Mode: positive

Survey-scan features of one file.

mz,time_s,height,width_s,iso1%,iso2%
393.320,932,4.1e1,14,-,-
485.492,932,3.8e1,9,-,-
428.411,932,3.6e1,4,-,-
313.238,932,3.4e1,5,-,-
839.578,932,3.3e1,4,-,-
535.499,932,9.4e1,25,-,-
584.490,932,9.1e1,3,-,-
467.421,932,8.2e1,3,-,-
632.616,932,7.0e1,17,63,-
475.404,932,6.3e1,5,-,-
473.365,932,6.2e1,6,-,-
481.455,932,6.2e1,6,-,-
648.649,932,5.9e1,7,-,-
596.621,932,5.6e1,3,-,-
533.364,932,4.9e1,4,-,-
528.557,932,3.9e1,8,-,-
647.622,932,3.4e1,4,-,-
492.451,933,1.0e2,19,-,-
466.431,933,1.0e2,5,-,-
584.499,933,9.5e1,6,-,-
551.526,933,8.4e1,3,-,-
620.612,933,8.3e1,28,-,-
547.505,933,8.0e1,7,-,-
490.437,933,7.0e1,12,-,-
579.565,933,5.8e1,3,-,-
399.318,933,5.2e1,3,-,-
415.301,933,4.5e1,10,-,-
586.444,933,4.4e1,5,-,-
583.496,933,3.7e1,6,-,-
688.519,933,3.4e1,4,-,-
628.541,933,9.7e1,9,-,-
529.428,933,8.6e1,8,-,-
618.591,933,8.2e1,6,-,-
553.558,933,6.7e1,6,-,-
541.544,933,4.8e1,4,-,-
575.410,933,4.5e1,4,-,-
273.172,933,4.1e1,15,-,-
704.551,933,3.6e1,2,-,-
172.989,933,3.1e1,13,-,-
594.593,934,1.1e2,24,-,-
438.386,934,9.9e1,14,-,-
497.489,934,7.8e1,7,-,-
646.627,934,6.9e1,5,-,-
463.395,934,6.2e1,8,-,-
409.356,934,5.6e1,19,-,-
531.466,934,5.4e1,3,-,-
644.606,934,4.6e1,3,-,-
156.991,934,3.4e1,4,-,-
452.410,934,9.7e1,6,-,-
630.593,934,8.5e1,6,-,-
509.487,934,8.4e1,4,-,-
622.620,934,8.4e1,7,-,-
527.437,934,7.7e1,7,-,-
519.463,934,7.1e1,3,-,-
449.385,934,6.0e1,4,-,-
585.504,934,5.7e1,7,-,-
165.991,934,5.7e1,13,-,-
707.507,934,4.3e1,10,-,-
371.284,934,4.2e1,7,-,-
613.538,934,3.9e1,5,-,-
649.661,934,3.1e1,5,-,-
530.464,935,9.3e1,12,-,-
610.617,935,7.7e1,5,-,-
479.427,935,7.1e1,3,-,-
489.418,935,5.0e1,5,-,-
411.364,935,5.0e1,5,-,-
385.279,935,3.3e1,5,-,-
574.535,935,1.1e2,11,-,-
518.471,935,9.9e1,5,-,-
620.606,935,9.6e1,8,-,-
509.481,935,9.5e1,10,-,-
423.353,935,8.0e1,5,-,-
641.574,935,3.9e1,4,-,-
412.388,935,3.9e1,3,-,-
602.564,936,9.4e1,17,-,-
507.472,936,8.9e1,25,-,-
396.337,936,8.4e1,11,-,-
591.560,936,6.6e1,9,-,-
357.265,936,6.0e1,6,-,-
491.432,936,5.7e1,9,-,-
429.324,936,5.7e1,10,-,-
489.344,936,5.5e1,4,-,-
676.666,936,5.3e1,11,-,-
513.415,936,4.6e1,6,-,-
282.278,936,4.0e1,20,-,-
499.512,936,3.8e1,13,-,-
458.357,936,3.4e1,9,-,-
451.393,936,6.4e1,3,-,-
505.447,936,6.4e1,4,-,-
435.368,936,6.1e1,23,-,-
391.292,936,5.9e1,11,-,-
462.406,936,5.7e1,15,-,-
501.412,936,4.9e1,4,-,-
556.466,937,1.2e2,6,-,-
453.409,937,6.6e1,6,-,-
638.654,937,5.6e1,7,-,-
456.449,937,5.5e1,7,-,-
605.583,937,5.3e1,8,-,-
662.665,937,5.0e1,5,-,-
471.371,937,4.8e1,4,-,-
688.663,937,4.1e1,8,-,-
460.381,937,3.8e1,11,-,-
672.646,937,3.8e1,6,-,-
402.294,937,3.4e1,7,-,-
485.380,937,9.9e1,6,-,-
526.542,937,9.9e1,7,45,29
558.493,937,9.4e1,12,-,-
615.512,937,8.8e1,6,-,-
609.598,937,6.2e1,5,-,-
447.361,937,5.9e1,3,-,-
703.544,937,4.7e1,17,-,-
682.618,937,3.8e1,3,-,-
525.518,938,8.4e1,9,-,-
336.295,938,3.7e1,5,-,-
512.517,938,1.1e2,35,-,-
533.479,938,8.2e1,5,-,-
484.489,938,8.0e1,19,-,-
437.383,938,5.3e1,9,-,-
415.302,938,4.7e1,7,-,-
583.490,938,3.7e1,7,-,-
407.344,938,3.7e1,4,-,-
683.524,938,3.7e1,5,-,-
478.443,939,8.0e1,5,-,-
674.656,939,5.1e1,7,-,-
486.385,939,4.4e1,4,-,-
434.372,939,4.0e1,2,-,-
339.269,939,3.3e1,9,-,-
352.304,939,3.2e1,5,-,-
466.422,939,1.1e2,6,-,-
459.354,939,8.2e1,6,-,-
618.604,939,8.1e1,5,-,-
525.511,939,7.9e1,4,-,-
621.610,939,6.7e1,3,-,-
630.601,939,6.1e1,4,-,-
486.396,939,6.1e1,5,-,-
457.351,939,5.1e1,13,-,-
633.606,939,5.0e1,6,-,-
351.272,939,3.7e1,7,-,-
282.282,939,3.1e1,5,-,-
596.603,940,7.7e1,3,-,-
464.417,940,7.5e1,22,-,-
476.418,940,6.6e1,7,-,-
603.560,940,5.7e1,11,-,-
660.640,940,5.1e1,12,-,-
649.646,940,4.8e1,5,-,-
217.106,940,3.4e1,9,-,-
393.324,940,3.3e1,4,-,-
523.498,940,1.2e2,7,-,-
628.546,940,1.1e2,6,-,-
604.573,940,1.0e2,18,-,-
503.426,940,8.0e1,5,-,-
579.555,940,7.6e1,8,-,-
463.400,940,7.3e1,5,-,-
499.407,940,6.2e1,12,-,-
461.385,940,5.9e1,4,-,-
514.531,940,4.8e1,10,-,-
419.336,940,4.4e1,4,-,-
511.498,941,1.0e2,20,-,-
529.436,941,1.0e2,8,-,-
584.490,941,8.9e1,10,-,-
622.626,941,8.5e1,7,-,-
141.960,941,6.8e1,33,-,-
431.343,941,3.5e1,5,-,-
702.690,941,3.5e1,6,-,-
706.706,941,3.2e1,5,-,-
511.506,941,7.8e1,9,-,-
465.411,941,7.2e1,13,-,-
421.354,941,6.5e1,14,-,-
380.332,941,6.4e1,4,-,-
433.352,941,5.5e1,23,-,-
672.526,941,5.2e1,7,-,-
652.671,941,4.9e1,17,-,-
513.517,941,4.7e1,10,-,-
788.596,941,3.6e1,8,-,-
327.261,941,3.3e1,6,-,-
381.328,941,3.3e1,5,-,-
702.539,942,1.0e2,4,-,-
565.553,942,8.7e1,8,-,-
571.482,942,7.9e1,3,-,-
636.636,942,7.6e1,10,59,-
601.545,942,6.7e1,5,-,-
650.659,942,6.5e1,8,-,-
447.369,942,6.4e1,2,-,-
502.427,942,6.0e1,8,-,-
609.606,942,4.8e1,4,-,-
555.469,942,4.6e1,6,-,-
426.405,942,4.4e1,6,-,-
431.334,942,3.2e1,11,-,-
661.502,942,3.2e1,4,-,-
563.537,942,1.0e2,5,-,-
443.344,942,8.7e1,5,-,-
498.498,942,8.7e1,5,-,-
533.487,942,8.2e1,4,-,-
634.624,942,8.0e1,20,-,-
477.414,942,7.6e1,6,-,-
531.467,942,7.1e1,4,-,-
616.469,942,6.2e1,11,-,-
391.286,942,6.2e1,7,-,-
686.534,942,4.1e1,5,-,-
412.379,942,3.9e1,6,-,-
